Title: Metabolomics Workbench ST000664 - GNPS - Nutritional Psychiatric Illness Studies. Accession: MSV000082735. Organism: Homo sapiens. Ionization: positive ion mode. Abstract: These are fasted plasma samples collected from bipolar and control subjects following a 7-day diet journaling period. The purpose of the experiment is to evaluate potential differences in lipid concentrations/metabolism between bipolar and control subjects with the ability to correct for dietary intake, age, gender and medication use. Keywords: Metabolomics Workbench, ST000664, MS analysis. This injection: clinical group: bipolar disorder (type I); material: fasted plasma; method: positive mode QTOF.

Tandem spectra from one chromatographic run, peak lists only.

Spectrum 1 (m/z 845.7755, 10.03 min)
546.459  501;
547.471  661;
548.473  1000;
549.486  589;
550.489  922;
572.474  616;
573.487  438;
574.489  814;
600.505  856;
828.711  807

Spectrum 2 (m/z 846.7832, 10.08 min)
547.465  553;
548.473  616;
549.481  1000;
550.489  790;
551.492  812;
572.474  480;
573.479  824;
575.492  658;
601.509  608;
829.716  901

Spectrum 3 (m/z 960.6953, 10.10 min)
875.705  1000;
878.721  91;
902.725  115;
925.730  53

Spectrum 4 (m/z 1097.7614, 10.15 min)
116.969  46;
195.037  861;
825.696  38;
902.716  117;
903.729  465;
998.749  36;
1097.765  1000

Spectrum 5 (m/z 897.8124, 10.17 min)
575.501  653;
576.505  1000;
597.486  273;
598.489  532;
599.501  370;
600.504  673;
601.517  267;
602.520  513;
624.505  342;
880.742  855

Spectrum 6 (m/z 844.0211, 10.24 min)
184.078  451;
509.464  417;
523.474  846;
537.493  1000;
546.556  288;
547.465  346;
571.468  295;
786.577  760;
786.614  484;
826.800  354

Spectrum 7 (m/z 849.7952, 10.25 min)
549.479  726;
550.486  865;
551.492  973;
552.497  777;
574.488  432;
575.495  999;
576.499  1000;
577.509  616;
578.512  558;
604.525  448

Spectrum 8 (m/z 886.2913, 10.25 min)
563.507  42;
564.508  84;
581.836  722;
582.839  57;
613.889  344;
614.900  40;
851.711  79;
867.833  130;
868.747  47;
886.293  1000

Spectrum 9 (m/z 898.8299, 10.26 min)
263.239  73;
339.291  56;
575.502  55;
577.511  52;
599.500  859;
601.515  1000;
603.531  253;
863.747  100;
881.755  755;
895.896  59

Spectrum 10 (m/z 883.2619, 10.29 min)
578.809  196;
579.824  145;
580.822  119;
597.484  141;
600.505  110;
611.878  99;
621.488  128;
623.504  108;
877.721  1000;
883.270  723

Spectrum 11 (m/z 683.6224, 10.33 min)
59.063  281;
341.321  37;
370.364  45;
409.387  32;
410.391  32;
564.572  25;
607.563  179;
665.371  20;
666.466  54;
683.627  1000

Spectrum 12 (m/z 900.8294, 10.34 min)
577.511  174;
599.501  271;
600.506  757;
601.511  1000;
602.522  718;
603.526  896;
604.537  371;
605.540  414;
627.525  227;
883.765  861

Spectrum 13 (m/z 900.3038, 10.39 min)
577.518  509;
578.521  1000;
579.524  240;
599.502  189;
600.507  423;
601.513  216;
602.519  243;
626.522  332;
882.761  298;
883.761  163

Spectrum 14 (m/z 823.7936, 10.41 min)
522.459  67;
523.472  477;
524.475  753;
549.487  586;
550.490  1000;
551.503  132;
552.506  255;
577.517  324;
578.522  703;
606.551  50

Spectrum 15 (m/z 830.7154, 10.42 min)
184.075  49;
341.177  19;
535.518  36;
571.472  18;
573.495  37;
577.506  16;
770.539  144;
813.728  24;
827.703  81;
830.713  1000

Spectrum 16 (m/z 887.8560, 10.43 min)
587.503  379;
588.505  715;
589.518  494;
590.521  1000;
592.537  316;
599.504  272;
600.506  610;
602.521  512;
869.848  919;
870.758  471

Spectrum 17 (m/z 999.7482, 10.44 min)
100.114  80;
116.969  46;
195.037  1000;
939.748  110;
982.700  68;
999.755  965

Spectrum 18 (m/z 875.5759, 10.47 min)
263.238  82;
575.500  881;
576.503  926;
577.515  789;
578.518  847;
601.516  867;
602.519  1000;
603.534  173;
604.535  326;
858.758  445

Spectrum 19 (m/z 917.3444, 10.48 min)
611.879  205;
612.883  1000;
613.890  770;
614.894  130;
917.340  842

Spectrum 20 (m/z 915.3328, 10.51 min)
609.864  54;
610.871  520;
611.877  548;
612.883  352;
613.888  133;
915.328  1000

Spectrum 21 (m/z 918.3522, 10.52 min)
612.884  246;
613.888  1000;
614.896  242;
918.345  843

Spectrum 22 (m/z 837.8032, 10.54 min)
537.486  394;
538.490  693;
550.488  219;
551.501  120;
552.504  201;
563.501  484;
564.505  1000;
577.518  254;
578.521  555;
592.535  128

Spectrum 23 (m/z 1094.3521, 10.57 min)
195.035  764;
237.082  108;
577.513  48;
851.780  37;
855.710  66;
998.776  64;
1028.844  157;
1029.828  73;
1059.889  55;
1094.344  1000

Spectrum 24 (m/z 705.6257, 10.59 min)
59.062  375;
184.074  97;
185.081  53;
217.194  47;
233.228  55;
243.210  95;
259.243  71;
287.270  90;
369.354  694;
705.625  1000

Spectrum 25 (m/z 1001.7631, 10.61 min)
116.968  61;
195.035  1000;
881.749  130;
882.793  44;
941.738  66;
941.772  69;
1001.774  962

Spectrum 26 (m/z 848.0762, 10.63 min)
523.474  153;
523.492  140;
547.450  132;
548.476  205;
549.483  304;
550.486  274;
551.502  1000;
574.490  248;
575.508  492;
577.514  275

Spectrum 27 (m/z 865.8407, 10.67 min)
563.500  44;
564.503  102;
565.516  520;
566.521  972;
577.517  428;
578.520  842;
591.532  465;
592.536  1000;
606.550  89

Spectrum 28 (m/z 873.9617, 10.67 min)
565.516  587;
566.515  461;
574.584  1000;
575.507  845;
576.508  894;
578.517  793;
592.539  433;
600.505  741;
856.742  595;
856.841  733

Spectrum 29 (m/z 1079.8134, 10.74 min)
184.072  45;
195.036  908;
907.766  69;
1079.816  1000

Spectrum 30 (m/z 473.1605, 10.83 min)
116.967  122;
195.036  643;
237.082  1000;
279.092  76;
473.157  128

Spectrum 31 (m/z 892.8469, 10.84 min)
577.516  594;
578.519  103;
579.530  322;
591.529  327;
592.535  629;
593.541  1000;
603.527  98;
604.536  307;
605.544  708;
619.561  392

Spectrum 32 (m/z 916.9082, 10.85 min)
601.516  98;
603.531  642;
605.546  115;
615.532  143;
617.549  1000;
619.565  215;
629.549  114;
631.566  84;
898.892  537;
899.806  86

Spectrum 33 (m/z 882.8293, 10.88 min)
578.520  43;
579.524  94;
580.526  157;
581.534  157;
582.541  94;
583.546  65;
607.560  90;
608.564  158;
609.562  126;
882.825  1000

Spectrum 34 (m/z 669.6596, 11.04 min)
369.352  694;
370.355  1000

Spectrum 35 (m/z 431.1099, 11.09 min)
116.968  144;
195.036  708;
237.083  1000;
431.111  90

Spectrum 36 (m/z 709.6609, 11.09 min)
59.063  622;
369.355  46;
410.385  29;
709.662  1000

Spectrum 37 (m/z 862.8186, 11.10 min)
563.534  685;
565.553  223;
575.494  81;
577.514  275;
589.547  818;
591.580  56;
603.531  48;
605.538  72;
845.792  118;
862.809  1000

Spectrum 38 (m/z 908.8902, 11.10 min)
578.516  75;
579.529  163;
605.548  226;
606.551  748;
607.556  1000;
608.567  415;
609.570  455;
634.583  78;
635.589  183

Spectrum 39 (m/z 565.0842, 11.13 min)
195.037  215;
329.007  133;
371.054  1000;
565.084  101

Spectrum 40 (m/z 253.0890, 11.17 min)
59.063  392;
116.969  667;
134.980  64;
195.037  1000;
253.092  94

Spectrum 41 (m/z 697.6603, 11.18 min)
59.063  531;
369.352  33;
397.383  78;
398.382  86;
399.392  36;
580.512  37;
582.547  67;
582.579  25;
695.325  27;
697.661  1000

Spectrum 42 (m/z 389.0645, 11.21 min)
116.968  250;
195.036  1000;
371.054  200;
389.063  70

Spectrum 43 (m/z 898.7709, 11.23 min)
203.179  102;
577.509  431;
578.519  115;
599.500  657;
599.523  260;
601.513  1000;
813.670  239;
838.670  277;
881.728  142;
881.769  284

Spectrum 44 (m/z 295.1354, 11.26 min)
116.968  505;
134.979  66;
195.036  920;
237.083  1000;
295.135  41

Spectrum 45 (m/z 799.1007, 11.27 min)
217.018  510;
411.046  1000;
605.075  209;
799.101  114

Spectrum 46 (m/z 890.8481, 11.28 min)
589.554  148;
591.568  946;
593.583  300;
603.535  137;
605.542  60;
617.584  315;
619.596  39;
645.618  78;
873.824  130;
890.845  1000

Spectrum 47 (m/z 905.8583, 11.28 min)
59.063  135;
265.251  41;
369.346  56;
578.521  131;
603.531  431;
604.533  685;
605.547  390;
606.550  1000;
632.567  85

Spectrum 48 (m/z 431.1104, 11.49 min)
116.969  150;
195.036  657;
237.082  1000;
431.111  87

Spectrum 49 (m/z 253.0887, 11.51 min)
59.063  468;
116.969  677;
134.980  51;
195.037  1000;
253.088  141

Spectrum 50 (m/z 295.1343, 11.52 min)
116.969  513;
134.979  67;
195.036  891;
237.083  1000

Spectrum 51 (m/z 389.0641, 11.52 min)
116.969  276;
134.978  40;
195.036  1000;
371.052  211;
389.064  73

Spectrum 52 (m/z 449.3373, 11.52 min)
59.063  1000;
59.085  58;
195.033  233;
238.992  47;
254.092  64;
255.201  113;
279.001  51;
320.996  54;
449.336  905

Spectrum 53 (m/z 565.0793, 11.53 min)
195.036  196;
310.995  47;
329.008  123;
371.052  1000;
565.075  87

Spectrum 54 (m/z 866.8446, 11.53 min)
495.446  42;
551.505  44;
565.552  531;
579.534  200;
593.581  1000;
621.618  93;
781.527  45;
808.573  165;
849.811  92;
866.845  625

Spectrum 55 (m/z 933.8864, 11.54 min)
59.062  65;
605.554  28;
633.600  14;
634.586  32;
660.598  22;
660.633  29;
662.618  22;
916.565  17;
933.889  1000

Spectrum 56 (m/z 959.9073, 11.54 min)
59.062  50;
662.592  16;
662.629  21;
685.622  16;
686.608  16;
892.570  24;
901.915  18;
959.895  1000

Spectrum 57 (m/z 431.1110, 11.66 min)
116.968  136;
195.036  646;
237.083  1000;
431.109  90

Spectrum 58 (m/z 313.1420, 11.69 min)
59.063  73;
91.056  782;
105.031  95;
149.024  1000;
187.031  86;
205.087  270;
226.988  121;
269.036  201;
296.193  83;
313.138  240

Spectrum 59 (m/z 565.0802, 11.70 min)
195.036  275;
310.998  53;
329.008  141;
371.055  1000;
565.083  102

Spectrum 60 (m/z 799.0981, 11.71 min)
217.018  524;
411.047  1000;
605.073  334;
799.105  188

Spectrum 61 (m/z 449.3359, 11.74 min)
59.063  1000;
195.041  177;
196.040  48;
197.035  42;
197.044  43;
239.003  50;
254.994  42;
361.039  63;
368.335  42;
449.339  981

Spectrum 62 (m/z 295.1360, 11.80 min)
116.969  498;
134.979  60;
195.036  915;
237.083  1000;
295.136  45

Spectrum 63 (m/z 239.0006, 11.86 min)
59.052  38;
105.035  153;
116.968  264;
117.972  100;
152.889  33;
163.076  279;
180.978  53;
196.040  90;
197.041  281;
239.000  1000

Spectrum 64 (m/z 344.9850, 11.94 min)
59.063  154;
104.993  254;
181.012  101;
199.022  69;
240.963  149;
262.983  1000;
263.023  103;
327.074  80;
328.081  424;
344.985  707

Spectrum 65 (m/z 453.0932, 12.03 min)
217.018  299;
259.065  1000;
453.093  301

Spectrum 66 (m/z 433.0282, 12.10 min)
195.036  112;
217.018  110;
237.084  40;
238.088  50;
239.000  1000;
239.089  100;
268.998  61;
433.028  374

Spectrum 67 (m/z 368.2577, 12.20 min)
149.024  34;
195.037  53;
238.973  37;
282.969  34;
307.984  133;
333.207  44;
333.282  46;
351.237  60;
351.285  54;
368.261  1000

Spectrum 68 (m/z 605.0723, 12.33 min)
217.018  1000;
411.045  890;
605.073  120

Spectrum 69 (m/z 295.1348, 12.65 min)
116.969  503;
134.979  66;
195.037  899;
237.083  1000;
295.137  49

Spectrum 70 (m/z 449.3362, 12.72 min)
59.063  911;
195.036  102;
239.002  46;
254.975  39;
272.979  53;
414.329  39;
449.338  1000

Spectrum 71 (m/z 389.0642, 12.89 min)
116.969  264;
134.979  41;
195.036  1000;
371.053  197;
389.066  71

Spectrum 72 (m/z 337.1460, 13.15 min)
59.063  401;
104.994  42;
186.996  52;
195.037  60;
201.047  186;
254.978  73;
277.025  55;
279.094  1000;
337.143  394

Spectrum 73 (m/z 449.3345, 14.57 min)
59.063  912;
195.035  91;
388.990  52;
449.337  1000

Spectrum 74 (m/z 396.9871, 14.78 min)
217.019  169;
232.981  160;
239.004  128;
314.983  640;
336.952  107;
336.971  125;
336.995  197;
354.969  129;
380.210  209;
396.992  1000

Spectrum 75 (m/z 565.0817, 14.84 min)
195.036  234;
310.998  43;
329.007  135;
371.053  1000;
565.080  115

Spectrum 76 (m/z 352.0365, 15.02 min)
59.064  55;
146.873  150;
148.889  222;
195.038  51;
232.982  1000;
250.993  258;
292.020  55;
293.004  682;
311.015  135;
335.280  44

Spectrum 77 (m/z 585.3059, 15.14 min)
116.968  75;
195.037  1000;
259.066  66;
420.970  50;
480.955  48;
524.986  63;
550.492  50;
585.310  312

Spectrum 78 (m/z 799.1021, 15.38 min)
217.018  609;
411.046  1000;
587.059  46;
605.074  337;
799.102  195

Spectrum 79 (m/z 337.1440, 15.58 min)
59.063  348;
201.046  189;
216.951  61;
232.975  42;
254.979  66;
277.027  102;
279.093  1000;
337.142  327

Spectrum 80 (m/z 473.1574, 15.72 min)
116.969  150;
134.980  41;
195.036  773;
237.083  1000;
279.092  120;
473.158  227

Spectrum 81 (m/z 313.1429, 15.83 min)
59.063  62;
91.056  838;
105.029  123;
144.985  43;
149.023  1000;
187.031  64;
205.086  231;
226.987  111;
269.036  134;
313.143  422

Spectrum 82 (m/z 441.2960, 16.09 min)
59.063  91;
195.036  19;
217.017  69;
259.066  19;
315.152  23;
364.191  21;
380.952  59;
381.014  70;
383.311  68;
441.294  1000

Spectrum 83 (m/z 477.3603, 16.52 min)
59.063  1000;
177.112  105;
195.036  366;
217.020  167;
263.019  163;
283.224  169;
314.985  170;
390.998  121;
416.983  321;
417.054  392

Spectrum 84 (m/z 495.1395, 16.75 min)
217.017  151;
238.999  65;
259.066  1000;
301.073  110;
301.142  61;
413.267  204;
495.139  464

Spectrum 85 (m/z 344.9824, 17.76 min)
104.993  261;
180.979  46;
181.015  64;
262.981  1000;
328.082  49;
344.984  840
